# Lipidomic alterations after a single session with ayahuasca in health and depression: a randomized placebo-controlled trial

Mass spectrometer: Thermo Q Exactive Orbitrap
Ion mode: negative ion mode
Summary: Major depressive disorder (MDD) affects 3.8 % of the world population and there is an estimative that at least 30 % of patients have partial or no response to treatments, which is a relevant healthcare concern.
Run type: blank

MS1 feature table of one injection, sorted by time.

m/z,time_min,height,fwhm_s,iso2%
469.885,3.40,2.8e5,141,-
330.893,3.40,2.6e5,68,-
336.952,3.40,2.1e5,23,-
285.207,3.40,6.8e4,7,-
285.135,3.40,6.1e4,20,-
394.981,3.41,3.6e5,16,-
344.999,3.41,3.2e5,9,-
360.977,3.41,2.7e5,33,-
517.004,3.41,2.3e5,12,-
216.989,3.41,2.1e5,22,-
269.013,3.41,1.9e5,16,-
203.983,3.41,1.7e5,18,-
330.947,3.41,1.6e5,45,-
537.347,3.41,1.1e5,6,-
183.005,3.41,8.4e4,86,-
279.039,3.41,8.1e4,29,-
353.929,3.41,7.8e4,26,-
200.950,3.41,7.4e4,22,-
167.935,3.41,6.3e4,15,-
216.994,3.43,3.5e5,30,-
379.004,3.43,3.0e5,14,-
365.032,3.43,2.2e5,21,-
188.898,3.43,2.1e5,176,-
314.980,3.43,2.1e5,50,-
532.981,3.43,1.8e5,26,-
289.909,3.43,1.6e5,88,-
434.932,3.43,1.2e5,35,-
334.970,3.43,6.8e4,5,-
314.916,3.44,3.2e5,25,-
264.946,3.44,2.3e5,33,-
194.982,3.44,1.2e5,18,-
178.978,3.44,1.1e5,7,-
599.007,3.44,1.1e5,15,-
543.284,3.44,9.4e4,10,-
523.021,3.44,9.4e4,16,-
184.010,3.44,8.0e4,12,-
212.928,3.44,7.4e4,21,-
501.027,3.44,6.6e4,9,-
243.196,3.44,6.2e4,5,-
441.018,3.45,3.7e5,17,24
343.037,3.45,3.0e5,15,-
476.985,3.45,2.6e5,21,-
538.998,3.45,2.0e5,35,-
316.912,3.45,9.8e4,26,-
412.937,3.45,7.5e4,7,-
401.999,3.45,7.4e4,12,-
188.005,3.45,7.0e4,10,-
194.956,3.46,2.3e5,40,-
412.895,3.46,2.1e5,39,-
176.981,3.46,1.8e5,15,-
396.982,3.46,1.4e5,23,-
380.005,3.46,1.3e5,9,-
344.038,3.46,1.2e5,15,-
217.021,3.46,1.2e5,16,-
568.948,3.46,1.1e5,26,-
345.034,3.46,1.0e5,11,-
159.015,3.46,9.3e4,27,-
367.886,3.46,8.6e4,73,-
230.935,3.46,7.3e4,48,-
357.191,3.46,7.0e4,6,-
385.970,3.48,1.6e5,92,-
270.899,3.48,1.6e5,83,-
378.985,3.48,1.5e5,15,-
301.011,3.48,1.2e5,35,-
412.950,3.48,1.2e5,26,-
472.917,3.48,8.7e4,50,-
149.061,3.48,7.8e4,33,-
293.945,3.48,7.3e4,9,-
284.030,3.49,3.4e5,23,-
375.996,3.49,3.2e5,35,-
216.919,3.49,2.0e5,19,-
457.998,3.49,1.2e5,12,-
510.918,3.49,7.8e4,9,-
271.926,3.49,7.5e4,20,-
450.880,3.49,6.3e4,15,-
256.919,3.50,1.5e5,77,-
222.976,3.50,1.3e5,21,-
206.980,3.50,1.1e5,26,-
219.999,3.50,1.0e5,24,-
229.108,3.50,8.0e4,50,-
478.984,3.50,7.7e4,18,-
366.033,3.50,6.0e4,8,-
203.030,3.51,3.9e5,25,-
400.998,3.51,2.7e5,32,-
209.934,3.51,2.2e5,134,-
408.870,3.51,1.7e5,56,-
395.982,3.51,1.2e5,19,-
315.916,3.51,1.0e5,34,-
155.108,3.51,7.7e4,49,-
309.032,3.51,7.2e4,26,-
224.993,3.53,2.1e5,29,-
157.036,3.53,1.6e5,18,-
229.144,3.53,7.6e4,10,-
249.150,3.53,7.2e4,13,-
354.908,3.53,7.1e4,9,-
123.056,3.53,7.0e4,15,-
111.020,3.53,6.7e4,7,-
136.863,3.53,6.5e4,15,-
188.972,3.54,9.1e4,31,-
141.012,3.55,2.5e5,16,-
234.976,3.55,1.2e5,58,-
125.900,3.55,1.1e5,11,-
537.346,3.55,7.5e4,11,-
418.913,3.55,6.3e4,7,-
224.023,3.56,8.6e4,10,-
183.005,3.56,7.7e4,6,-
253.144,3.56,7.2e4,42,-
259.155,3.56,6.8e4,6,-
241.145,3.57,9.5e4,76,-
229.108,3.57,6.3e4,8,-
190.895,3.58,1.5e5,75,-
319.996,3.58,8.6e4,14,-
418.954,3.58,8.1e4,21,-
229.045,3.58,7.2e4,42,-
348.876,3.60,2.2e5,100,-
286.951,3.60,1.1e5,13,-
406.936,3.60,9.3e4,28,-
230.934,3.60,7.8e4,11,-
401.218,3.60,6.9e4,51,-
376.944,3.60,6.4e4,24,-
365.889,3.61,1.6e5,124,-
146.960,3.61,1.2e5,19,-
470.885,3.61,9.8e4,92,-
550.840,3.61,9.6e4,46,-
468.837,3.61,8.4e4,53,-
403.197,3.61,8.0e4,12,-
315.181,3.61,6.3e4,7,-
334.993,3.61,6.2e4,15,-
216.989,3.62,1.7e5,10,-
442.980,3.62,1.3e5,23,-
217.021,3.62,9.7e4,10,-
189.980,3.62,9.1e4,33,-
543.284,3.63,9.3e4,10,-
123.056,3.63,8.5e4,24,-
450.881,3.63,7.1e4,5,-
493.339,3.63,7.1e4,18,-
113.024,3.63,6.5e4,4,-
271.926,3.63,6.3e4,9,-
145.087,3.65,8.5e4,60,-
426.853,3.65,7.1e4,7,-
303.182,3.65,6.3e4,7,-
131.061,3.66,7.2e4,153,-
471.883,3.66,6.9e4,15,-
232.931,3.66,6.5e4,10,-
424.856,3.67,1.3e5,46,-
155.108,3.67,9.7e4,62,-
256.958,3.67,8.2e4,82,-
225.150,3.67,6.7e4,14,-
127.997,3.67,6.6e4,17,-
213.114,3.67,6.2e4,23,-
366.886,3.68,3.0e5,141,-
373.898,3.68,2.9e5,128,-
295.920,3.68,2.2e5,140,-
136.017,3.70,7.6e4,5,-
290.169,3.70,6.0e4,6,-
451.875,3.71,1.2e5,55,-
212.928,3.72,8.4e4,15,-
389.182,3.72,6.9e4,11,-
169.123,3.72,6.6e4,13,-
165.019,3.72,6.5e4,18,-
358.951,3.73,7.0e4,15,-
431.228,3.73,6.7e4,41,-
136.936,3.73,6.5e4,27,-
141.011,3.74,2.4e5,19,-
217.089,3.74,1.4e5,11,-
175.097,3.74,9.5e4,38,-
147.013,3.74,6.5e4,40,-
347.171,3.74,6.1e4,7,-
141.061,3.76,1.1e5,24,-
416.974,3.76,6.9e4,12,-
146.960,3.77,1.2e5,9,-
543.297,3.77,9.3e4,6,-
301.166,3.77,6.3e4,24,-
157.994,3.78,8.4e4,24,-
201.016,3.78,7.7e4,4,-
345.155,3.78,6.8e4,32,-
271.925,3.78,6.6e4,3,-
268.901,3.79,2.7e5,208,-
172.106,3.79,7.3e4,32,-
167.071,3.79,7.0e4,6,-
139.007,3.79,6.6e4,15,-
334.897,3.81,3.0e5,166,-
217.017,3.81,1.5e5,16,-
414.873,3.81,9.2e4,66,-
189.980,3.81,7.0e4,15,-
258.916,3.81,6.0e4,4,-
225.149,3.81,6.0e4,8,-
236.953,3.82,1.5e5,91,-
111.020,3.82,6.9e4,20,-
387.203,3.82,6.6e4,32,-
375.166,3.82,6.3e4,7,-
329.959,3.82,6.1e4,17,-
197.118,3.82,6.1e4,18,-
223.028,3.83,6.3e4,4,-
125.043,3.84,1.1e5,7,-
418.954,3.84,8.0e4,6,-
153.092,3.84,7.1e4,15,-
240.945,3.84,6.3e4,9,-
471.883,3.84,6.3e4,9,-
259.155,3.86,6.8e4,16,-
217.020,3.86,6.7e4,8,-
131.035,3.86,6.1e4,24,-
508.813,3.87,9.1e4,66,-
389.077,3.87,6.3e4,7,-
336.894,3.88,1.3e5,85,-
347.878,3.88,1.0e5,28,-
255.124,3.88,7.6e4,27,-
436.858,3.88,6.8e4,14,-
412.874,3.89,1.3e5,92,-
444.864,3.89,9.2e4,54,-
201.016,3.89,7.9e4,28,-
142.910,3.89,7.4e4,54,-
418.967,3.89,6.2e4,49,-
141.012,3.90,2.0e5,6,-
337.236,3.92,1.5e5,10,-
141.063,3.92,1.2e5,13,-
494.828,3.92,7.7e4,38,-
206.980,3.92,6.6e4,6,-
351.221,3.93,1.6e5,12,-
364.928,3.93,1.1e5,94,-
234.929,3.93,9.5e4,71,-
257.240,3.93,8.8e4,17,-
413.221,3.93,7.4e4,14,-
230.935,3.93,6.8e4,20,-
222.977,3.94,6.8e4,18,-
161.046,3.95,7.5e4,54,-
353.929,3.95,6.0e4,6,-
512.838,3.97,1.0e5,22,-
194.940,3.97,8.3e4,55,-
274.880,3.97,7.3e4,24,-
452.873,3.97,7.1e4,15,-
136.936,3.97,6.6e4,11,-
371.171,3.98,7.3e4,16,-
368.903,3.98,7.2e4,6,-
245.103,3.99,7.2e4,6,-
461.239,4.00,6.6e4,5,-
146.960,4.01,1.3e5,18,-
254.907,4.01,7.7e4,17,-
125.900,4.04,1.4e5,11,-
216.916,4.04,8.2e4,8,-
116.080,4.04,7.4e4,16,-
396.146,4.04,6.9e4,48,-
217.086,4.05,9.6e4,10,-
127.076,4.05,7.7e4,85,-
358.952,4.05,6.3e4,4,-
319.034,4.06,7.4e4,14,-
343.176,4.06,6.8e4,24,-
111.020,4.08,8.9e4,15,-
389.182,4.08,8.4e4,13,-
334.993,4.08,7.6e4,12,-
229.045,4.08,6.8e4,33,-
435.861,4.09,8.5e4,67,-
303.145,4.09,6.3e4,10,-
286.951,4.10,8.4e4,18,-
183.005,4.10,8.0e4,38,-
230.028,4.10,6.2e4,15,-
182.989,4.10,6.1e4,7,-
142.012,4.11,1.2e5,51,-
352.857,4.11,7.9e4,24,-
225.150,4.11,7.4e4,19,-
314.873,4.11,6.6e4,24,-
350.850,4.11,6.2e4,7,-
113.024,4.11,6.1e4,18,-
223.028,4.11,6.1e4,6,-
540.321,4.12,8.9e4,13,-
293.946,4.12,8.0e4,32,-
229.108,4.14,7.6e4,12,-
410.162,4.14,7.3e4,41,-
298.247,4.14,6.7e4,13,-
231.087,4.14,6.6e4,8,-
491.246,4.15,7.3e4,11,-
235.921,4.16,6.4e4,38,-
146.961,4.19,1.0e5,9,-
376.891,4.19,8.6e4,70,-
550.840,4.19,8.1e4,21,-
136.863,4.19,7.7e4,37,-
249.150,4.19,7.4e4,33,-
153.092,4.19,6.4e4,12,-
270.252,4.19,6.4e4,23,-
212.928,4.19,6.3e4,31,-
165.019,4.19,6.0e4,23,-
130.992,4.20,1.9e5,87,-
146.960,4.20,1.3e5,22,-
128.005,4.20,6.0e4,6,-
357.192,4.21,8.2e4,88,-
452.873,4.21,6.5e4,11,-
343.037,4.21,6.2e4,20,-
184.098,4.22,6.3e4,7,-
274.962,4.25,8.1e4,5,-
396.876,4.25,7.5e4,24,-
216.988,4.26,1.2e5,10,-
358.951,4.26,8.1e4,19,-
240.945,4.27,7.3e4,13,-
169.123,4.27,6.8e4,7,-
353.929,4.27,6.6e4,16,-
300.263,4.29,6.6e4,17,-
299.186,4.29,6.1e4,14,-
389.182,4.30,7.4e4,11,-
254.907,4.30,6.9e4,24,-
229.108,4.30,6.8e4,7,-
313.165,4.31,8.6e4,33,-
253.144,4.33,6.5e4,17,-
285.207,4.35,8.4e4,35,-
293.946,4.35,7.9e4,29,-
341.196,4.35,6.5e4,13,-
490.250,4.35,6.1e4,13,-
141.063,4.36,7.7e4,4,-
381.033,4.36,6.9e4,14,-
139.023,4.37,7.0e4,18,-
301.078,4.37,6.9e4,20,-
568.948,4.37,6.5e4,9,-
213.114,4.37,6.5e4,32,-
245.103,4.37,6.0e4,13,-
494.828,4.38,7.0e4,25,-
221.067,4.40,6.6e4,24,-
378.059,4.41,6.0e4,5,-
116.080,4.42,7.8e4,41,-
139.007,4.42,7.7e4,32,-
255.124,4.42,7.5e4,25,-
146.918,4.42,6.8e4,69,-
367.886,4.42,6.1e4,8,-
251.148,4.43,7.8e4,46,-
471.283,4.43,7.7e4,7,-
227.093,4.45,6.7e4,11,-
173.045,4.45,6.5e4,19,-
654.808,4.45,6.1e4,16,-
141.011,4.46,2.5e5,38,-
146.960,4.46,1.4e5,14,-
217.087,4.46,1.2e5,16,-
146.961,4.46,1.2e5,10,-
218.963,4.46,7.1e4,10,-
147.013,4.46,6.8e4,38,-
197.118,4.46,6.7e4,16,-
472.917,4.46,6.1e4,18,-
141.061,4.47,1.2e5,15,-
125.900,4.47,1.1e5,7,-
286.951,4.47,7.2e4,23,-
127.997,4.47,6.4e4,10,-
378.985,4.47,6.2e4,34,-
301.166,4.48,7.3e4,74,-
209.004,4.49,1.0e5,67,-
396.876,4.49,6.8e4,9,-
240.945,4.49,6.7e4,10,-
334.993,4.51,6.9e4,21,-
222.976,4.52,7.5e4,12,-
329.161,4.52,6.8e4,63,-
214.190,4.52,6.3e4,16,-
223.028,4.52,6.1e4,22,-
259.155,4.53,6.9e4,43,-
431.228,4.53,6.2e4,4,-
415.234,4.54,8.4e4,51,-
146.960,4.57,1.4e5,18,-
410.162,4.57,8.0e4,22,-
123.056,4.57,7.7e4,18,-
375.166,4.57,7.7e4,39,-
193.087,4.57,7.6e4,10,-
301.078,4.57,6.8e4,12,-
428.915,4.57,6.3e4,10,-
216.989,4.59,1.1e5,7,-
345.155,4.59,7.2e4,39,-
389.077,4.61,6.9e4,32,-
378.058,4.62,7.6e4,7,-
459.260,4.62,7.0e4,11,-
327.254,4.62,6.4e4,13,-
136.936,4.62,6.3e4,7,-
172.106,4.62,6.1e4,23,-
211.931,4.63,8.1e4,41,-
253.144,4.63,6.4e4,15,-
283.192,4.64,7.0e4,47,-
169.017,4.64,6.9e4,64,-
161.045,4.64,6.5e4,11,-
219.999,4.64,6.2e4,8,-
157.994,4.65,6.4e4,38,-
217.017,4.67,1.1e5,15,-
240.945,4.67,7.9e4,6,-
361.187,4.67,6.5e4,15,-
320.997,4.67,6.1e4,4,-
375.275,4.68,1.2e5,6,-
171.066,4.68,7.3e4,7,-
291.008,4.68,7.2e4,14,-
413.221,4.68,6.5e4,12,-
817.580,4.69,1.9e5,49,-
318.037,4.69,8.8e4,79,-
520.282,4.69,7.8e4,9,-
255.124,4.69,7.2e4,13,-
146.918,4.69,6.7e4,43,-
343.037,4.69,6.4e4,15,-
214.190,4.70,7.9e4,16,-
147.970,4.70,7.7e4,10,-
285.207,4.70,7.1e4,18,-
229.045,4.70,6.2e4,18,-
245.103,4.71,6.3e4,13,-
140.913,4.73,1.3e5,45,-
139.077,4.73,6.2e4,46,-
297.280,4.73,6.0e4,9,-
217.014,4.74,2.8e5,19,-
216.920,4.74,1.2e5,11,-
140.973,4.74,1.2e5,17,-
194.928,4.74,6.3e4,12,-
116.929,4.74,6.0e4,18,-
